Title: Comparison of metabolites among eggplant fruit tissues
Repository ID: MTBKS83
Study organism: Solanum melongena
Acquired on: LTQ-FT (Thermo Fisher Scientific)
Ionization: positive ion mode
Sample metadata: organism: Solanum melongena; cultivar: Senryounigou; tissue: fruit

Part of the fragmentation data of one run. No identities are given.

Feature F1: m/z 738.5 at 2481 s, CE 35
m/z | 相対強度
597.5 | 10000
598.6 | 3369

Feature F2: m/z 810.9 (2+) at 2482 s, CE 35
m/z | 相対強度
666.1 | 4006
680.1 | 9404
681.1 | 2314
722.4 | 844
723.1 | 1573
727.6 | 977
736.5 | 10000
737.1 | 7715
738.1 | 818
787.9 | 1356
788.6 | 1473
793.2 | 984
1065.5 | 1567
1066.6 | 764
1164.7 | 3689
1165.7 | 1338
1221.6 | 1588
1222.7 | 1066

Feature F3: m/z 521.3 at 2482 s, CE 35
m/z | 相対強度
184.1 | 10000
185.2 | 679
502.4 | 4524
503.5 | 1053

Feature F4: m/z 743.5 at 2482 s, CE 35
m/z | 相対強度
335.3 | 709
373.6 | 637
571.5 | 9717
572.5 | 700
598.4 | 778
600.8 | 2394
601.5 | 10000
602.5 | 3420
603.4 | 788
607.5 | 1423
609.1 | 761
629.5 | 2328
630.6 | 1438
655.8 | 1082
656.9 | 818
694.0 | 873
724.3 | 1110
725.3 | 2343

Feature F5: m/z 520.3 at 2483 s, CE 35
m/z | 相対強度
184.1 | 10000
502.4 | 4900
503.4 | 997

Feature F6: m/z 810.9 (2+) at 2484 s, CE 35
m/z | 相対強度
665.9 | 1570
666.6 | 1381
680.1 | 10000
681.1 | 2036
722.7 | 2539
727.6 | 920
736.4 | 9624
737.1 | 8623
738.1 | 1018
788.2 | 2371
793.7 | 1174
1065.5 | 1658
1066.5 | 923
1164.7 | 2681
1165.5 | 1686
1166.8 | 770
1221.7 | 1586
1222.7 | 900

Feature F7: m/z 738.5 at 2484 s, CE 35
m/z | 相対強度
597.5 | 10000
598.5 | 3169

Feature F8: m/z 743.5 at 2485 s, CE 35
m/z | 相対強度
311.3 | 937
335.4 | 610
571.5 | 10000
572.6 | 452
598.6 | 601
599.6 | 891
600.6 | 2318
601.5 | 9487
602.5 | 2698
603.2 | 970
607.6 | 582
609.5 | 612
629.6 | 1794
630.5 | 574
655.5 | 800
725.1 | 1278

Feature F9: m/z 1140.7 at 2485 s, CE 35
m/z | 相対強度
1081.7 | 10000
1082.7 | 5088
1083.6 | 1997
1084.8 | 591
1121.7 | 3425
1122.7 | 2421
1123.7 | 1084

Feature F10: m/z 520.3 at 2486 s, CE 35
m/z | 相対強度
184.1 | 10000
185.2 | 412
502.4 | 4954
503.5 | 1116

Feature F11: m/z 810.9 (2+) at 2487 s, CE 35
m/z | 相対強度
666.1 | 1467
667.0 | 430
679.9 | 3281
680.5 | 3057
722.7 | 1548
727.7 | 526
736.6 | 10000
737.6 | 1864
788.2 | 1290
789.0 | 418
793.3 | 725
994.5 | 478
1065.5 | 756
1164.6 | 1614
1165.6 | 1214
1221.7 | 659
1222.6 | 862

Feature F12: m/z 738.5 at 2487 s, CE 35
m/z | 相対強度
597.5 | 10000
598.6 | 3538
